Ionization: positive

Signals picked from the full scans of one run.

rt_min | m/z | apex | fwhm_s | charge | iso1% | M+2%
0.68 | 146.173 | 6.9e1 | 4 | - | - | -
0.70 | 702.812 | 1.2e2 | 5 | - | - | -
0.70 | 612.907 | 7.1e1 | 4 | - | - | -
0.70 | 123.049 | 6.6e1 | 4 | - | - | -
0.71 | 110.003 | 8.1e2 | 3 | - | - | -
0.71 | 223.995 | 5.4e2 | 4 | - | - | -
0.71 | 671.849 | 3.4e2 | 4 | 1 | 67 | 49
0.71 | 641.889 | 3.3e2 | 4 | - | - | -
0.71 | 200.980 | 3.2e2 | 5 | - | - | -
0.71 | 670.850 | 2.8e2 | 4 | - | - | -
0.71 | 413.895 | 2.4e2 | 5 | - | - | -
0.71 | 642.887 | 2.3e2 | 3 | - | - | -
0.71 | 225.997 | 2.2e2 | 4 | 1 | 20 | -
0.71 | 224.998 | 1.9e2 | 4 | - | - | -
0.71 | 170.073 | 1.7e2 | 4 | - | - | -
0.71 | 183.972 | 1.5e2 | 4 | - | - | -
0.71 | 114.993 | 1.3e2 | 4 | - | - | -
0.71 | 643.867 | 1.3e2 | 4 | - | - | -
0.71 | 202.981 | 1.2e2 | 4 | - | - | -
0.71 | 231.934 | 1.1e2 | 5 | - | - | -
0.71 | 201.984 | 1.0e2 | 4 | - | - | -
0.71 | 130.046 | 9.8e1 | 4 | - | - | -
0.71 | 412.932 | 8.4e1 | 4 | - | - | -
0.71 | 614.885 | 8.1e1 | 4 | - | - | -
0.71 | 110.269 | 7.9e1 | 3 | - | - | -
0.71 | 557.873 | 7.2e1 | 2 | - | - | -
0.71 | 127.031 | 6.2e1 | 4 | - | - | -
0.72 | 182.968 | 4.3e2 | 5 | - | - | -
0.72 | 129.043 | 4.0e2 | 6 | - | - | -
0.72 | 640.896 | 3.9e2 | 4 | - | - | -
0.72 | 140.966 | 3.7e2 | 5 | - | - | -
0.72 | 254.950 | 3.7e2 | 5 | - | - | -
0.72 | 669.852 | 3.2e2 | 4 | - | - | -
0.72 | 111.014 | 3.2e2 | 5 | - | - | -
0.72 | 639.896 | 3.0e2 | 4 | - | - | -
0.72 | 243.028 | 2.8e2 | 5 | - | - | -
0.72 | 382.939 | 2.6e2 | 4 | - | - | -
0.72 | 384.941 | 2.2e2 | 4 | - | - | -
0.72 | 151.042 | 1.6e2 | 5 | 1 | 20 | 15
0.72 | 383.943 | 1.5e2 | 4 | - | - | -
0.72 | 700.806 | 1.4e2 | 4 | - | - | -
0.72 | 184.968 | 1.4e2 | 5 | - | - | -
0.72 | 702.803 | 1.4e2 | 4 | - | - | -
0.72 | 701.805 | 1.2e2 | 3 | - | - | -
0.72 | 244.031 | 1.1e2 | 4 | - | - | -
0.72 | 245.029 | 1.0e2 | 4 | - | - | -
0.72 | 214.925 | 9.5e1 | 4 | - | - | -
0.72 | 524.910 | 9.4e1 | 3 | - | - | -
0.72 | 644.864 | 9.4e1 | 3 | - | - | -
0.72 | 613.892 | 9.2e1 | 4 | - | - | -
0.72 | 270.960 | 8.9e1 | 4 | - | - | -
0.72 | 256.953 | 8.6e1 | 3 | - | - | -
0.72 | 131.044 | 8.4e1 | 4 | - | - | -
0.72 | 244.880 | 7.7e1 | 4 | - | - | -
0.72 | 269.959 | 7.3e1 | 4 | - | - | -
0.72 | 610.901 | 7.2e1 | 3 | - | - | -
0.72 | 525.919 | 7.1e1 | 3 | - | - | -
0.72 | 147.060 | 5.9e1 | 5 | - | - | -
0.73 | 112.011 | 3.1e2 | 5 | 1 | 5 | -
0.73 | 638.899 | 3.0e2 | 4 | - | - | -
0.73 | 415.891 | 1.3e2 | 4 | - | - | -
0.73 | 444.843 | 1.3e2 | 4 | 1 | 43 | 37
0.73 | 141.969 | 8.1e1 | 3 | - | - | -
0.73 | 215.924 | 6.8e1 | 4 | - | - | -
0.73 | 411.939 | 6.5e1 | 4 | - | - | -
0.74 | 268.959 | 1.6e2 | 4 | - | - | -
0.74 | 128.026 | 1.5e2 | 5 | - | - | -
0.74 | 112.974 | 1.3e2 | 5 | - | - | -
0.74 | 410.934 | 8.4e1 | 4 | - | - | -
0.74 | 785.825 | 6.1e1 | 4 | - | - | -
0.76 | 322.874 | 4.6e2 | 2 | - | - | -
0.76 | 321.878 | 1.9e2 | 2 | - | - | -
0.78 | 526.768 | 2.4e2 | 3 | - | - | -
0.78 | 442.808 | 2.2e2 | 3 | - | - | -
0.79 | 274.884 | 3.9e2 | 3 | - | - | -
0.79 | 716.630 | 1.7e2 | 3 | - | - | -
0.79 | 464.740 | 1.7e2 | 2 | - | - | -
0.79 | 528.764 | 1.4e2 | 3 | - | - | -
0.79 | 290.855 | 2.5e3 | 4 | - | - | -
0.79 | 292.857 | 8.3e2 | 3 | - | - | -
0.79 | 542.742 | 4.7e2 | 3 | - | - | -
0.79 | 458.782 | 4.6e2 | 3 | - | - | -
0.79 | 208.892 | 4.4e2 | 3 | - | - | -
0.79 | 380.777 | 2.6e2 | 2 | - | - | -
0.79 | 460.781 | 1.9e2 | 3 | - | - | -
0.79 | 632.664 | 1.8e2 | 2 | - | - | -
0.79 | 382.776 | 1.2e2 | 2 | - | - | -
0.79 | 294.854 | 1.1e2 | 3 | - | - | -
0.79 | 444.809 | 9.2e1 | 4 | - | - | -
0.79 | 207.900 | 7.2e1 | 2 | - | - | -
0.80 | 122.928 | 1.0e3 | 4 | - | - | -
0.80 | 124.929 | 2.1e2 | 4 | - | - | -
0.82 | 112.901 | 5.8e2 | 2 | - | - | -
0.83 | 185.040 | 5.5e2 | 2 | - | - | -
0.83 | 222.037 | 1.9e2 | 2 | - | - | -
0.83 | 166.921 | 1.5e2 | 2 | - | - | -
0.84 | 296.076 | 2.1e2 | 2 | - | - | -
0.84 | 184.080 | 1.4e2 | 3 | - | - | -
0.85 | 186.025 | 2.8e2 | 2 | - | - | -
0.85 | 174.901 | 1.5e2 | 5 | - | - | -
0.85 | 305.146 | 1.4e2 | 4 | - | - | -
0.85 | 446.764 | 6.1e1 | 3 | - | - | -
0.85 | 148.063 | 6.3e2 | 5 | - | - | -
0.85 | 130.051 | 5.1e2 | 2 | - | - | -
0.85 | 258.122 | 2.9e2 | 4 | - | - | -
0.85 | 102.059 | 1.8e2 | 3 | - | - | -
0.85 | 149.072 | 7.6e1 | 3 | - | - | -
0.86 | 215.026 | 3.1e2 | 3 | 1 | 7 | -
0.86 | 104.074 | 2.0e2 | 2 | - | - | -
0.87 | 147.081 | 3.6e2 | 4 | - | - | -
0.87 | 219.033 | 2.1e2 | 6 | - | - | -
0.87 | 203.059 | 7.6e1 | 4 | - | - | -
0.87 | 177.068 | 7.0e1 | 6 | - | - | -
0.90 | 249.043 | 9.0e1 | 3 | - | - | -
0.90 | 293.073 | 8.0e2 | 2 | - | - | -
0.90 | 138.058 | 4.2e2 | 3 | - | - | -
0.91 | 490.188 | 4.4e2 | 5 | - | - | -
0.91 | 116.073 | 4.2e2 | 2 | - | - | -
0.91 | 489.205 | 2.4e2 | 5 | - | - | -
0.92 | 543.143 | 8.7e2 | 3 | 1 | 21 | 14
0.92 | 335.074 | 4.9e2 | 2 | - | - | -
0.92 | 325.122 | 4.4e2 | 4 | - | - | -
0.92 | 161.098 | 1.7e2 | 3 | - | - | -
0.92 | 145.055 | 1.6e2 | 3 | - | - | -
0.93 | 348.077 | 9.4e2 | 3 | - | - | -
0.93 | 276.127 | 4.9e2 | 3 | - | - | -
0.93 | 490.192 | 3.0e2 | 3 | 1 | 19 | -
0.93 | 127.044 | 2.4e2 | 3 | - | - | -
0.93 | 343.134 | 2.3e2 | 2 | - | - | -
0.93 | 503.219 | 2.2e2 | 3 | 1 | 25 | -
0.93 | 1065.337 | 1.6e2 | 4 | 1 | 57 | -
0.93 | 123.060 | 1.4e2 | 2 | - | - | -
0.93 | 332.145 | 8.7e1 | 3 | - | - | -
0.93 | 484.132 | 8.1e1 | 3 | 1 | 36 | -
0.93 | 136.067 | 7.5e1 | 3 | - | - | -
0.93 | 264.034 | 6.6e1 | 6 | - | - | -
0.93 | 1032.319 | 6.1e1 | 2 | - | - | -
0.94 | 1407.464 | 1.5e2 | 3 | 1 | 55 | -
0.94 | 707.229 | 1.4e2 | 5 | 1 | 40 | -
0.94 | 696.239 | 7.5e1 | 3 | - | - | -
0.95 | 381.075 | 3.4e3 | 10 | - | - | -
0.95 | 382.091 | 8.9e2 | 7 | - | - | -
0.95 | 365.115 | 7.0e2 | 5 | 1 | 15 | -
0.95 | 383.091 | 6.8e2 | 7 | 1 | 16 | -
0.95 | 723.208 | 5.0e2 | 4 | 1 | 29 | 16
0.95 | 460.214 | 4.2e2 | 3 | - | - | -
0.95 | 476.174 | 1.5e2 | 3 | - | - | -
0.95 | 643.195 | 6.7e1 | 3 | - | - | -
0.95 | 738.171 | 6.2e1 | 3 | - | - | -
0.96 | 247.052 | 1.3e2 | 15 | - | - | -
0.96 | 229.164 | 9.8e1 | 2 | - | - | -
0.96 | 277.041 | 2.6e2 | 8 | - | - | -
0.96 | 118.091 | 2.3e2 | 3 | - | - | -
0.97 | 859.137 | 1.1e2 | 7 | 1 | 33 | -
0.98 | 242.997 | 3.7e2 | 4 | - | - | -
0.98 | 623.073 | 1.0e2 | 3 | 1 | 29 | -
0.99 | 517.018 | 1.4e2 | 8 | - | - | -
0.99 | 280.955 | 5.9e1 | 3 | - | - | -
1.23 | 365.121 | 6.2e1 | 4 | - | - | -
1.24 | 276.130 | 1.1e2 | 4 | - | - | -
1.29 | 277.116 | 7.1e1 | 3 | - | - | -
1.32 | 348.078 | 9.3e2 | 3 | 1 | 22 | -
1.32 | 152.064 | 7.1e1 | 3 | - | - | -
1.33 | 484.131 | 2.5e2 | 2 | - | - | -
1.33 | 118.090 | 1.9e2 | 3 | - | - | -
1.33 | 277.042 | 1.8e2 | 3 | - | - | -
1.33 | 161.099 | 1.4e2 | 3 | - | - | -
1.33 | 219.106 | 9.4e1 | 2 | - | - | -
1.33 | 146.098 | 8.6e1 | 2 | - | - | -
1.33 | 136.066 | 6.4e1 | 2 | - | - | -
1.34 | 185.016 | 6.2e1 | 4 | - | - | -
1.36 | 263.028 | 7.4e1 | 5 | - | - | -
1.39 | 165.061 | 6.7e1 | 8 | - | - | -
1.40 | 133.040 | 7.5e1 | 5 | - | - | -
1.41 | 133.038 | 8.0e1 | 6 | - | - | -
1.42 | 123.052 | 6.2e1 | 12 | - | - | -
1.43 | 150.064 | 1.2e2 | 7 | - | - | -
1.51 | 169.020 | 1.2e2 | 8 | - | - | -
1.51 | 242.998 | 1.3e2 | 8 | - | - | -
1.53 | 393.997 | 1.3e2 | 6 | - | - | -
1.55 | 438.995 | 1.0e2 | 4 | - | - | -
1.56 | 129.023 | 1.8e2 | 8 | - | - | -
1.56 | 139.009 | 1.6e2 | 8 | - | - | -
1.56 | 437.988 | 1.5e2 | 7 | - | - | -
1.69 | 337.102 | 7.9e1 | 9 | - | - | -
1.71 | 348.082 | 6.1e1 | 5 | - | - | -
1.78 | 165.058 | 4.8e2 | 6 | - | - | -
1.78 | 123.047 | 4.3e2 | 5 | - | - | -
1.79 | 643.188 | 4.3e2 | 3 | 1 | 25 | 13
1.80 | 322.093 | 4.5e2 | 4 | 2 | 23 | -
1.80 | 643.182 | 3.7e2 | 4 | 1 | 28 | 16
1.80 | 323.095 | 8.4e1 | 3 | - | - | -
1.81 | 130.056 | 9.3e1 | 9 | - | - | -
1.84 | 113.040 | 6.6e1 | 4 | - | - | -
1.86 | 229.161 | 7.9e1 | 3 | - | - | -
1.87 | 307.089 | 3.8e2 | 4 | 2 | 27 | -
1.88 | 182.085 | 5.9e2 | 5 | 1 | 17 | -
1.88 | 613.172 | 3.9e2 | 3 | 1 | 25 | 15
1.88 | 136.081 | 1.9e2 | 5 | - | - | -
1.88 | 101.027 | 1.7e2 | 5 | - | - | -
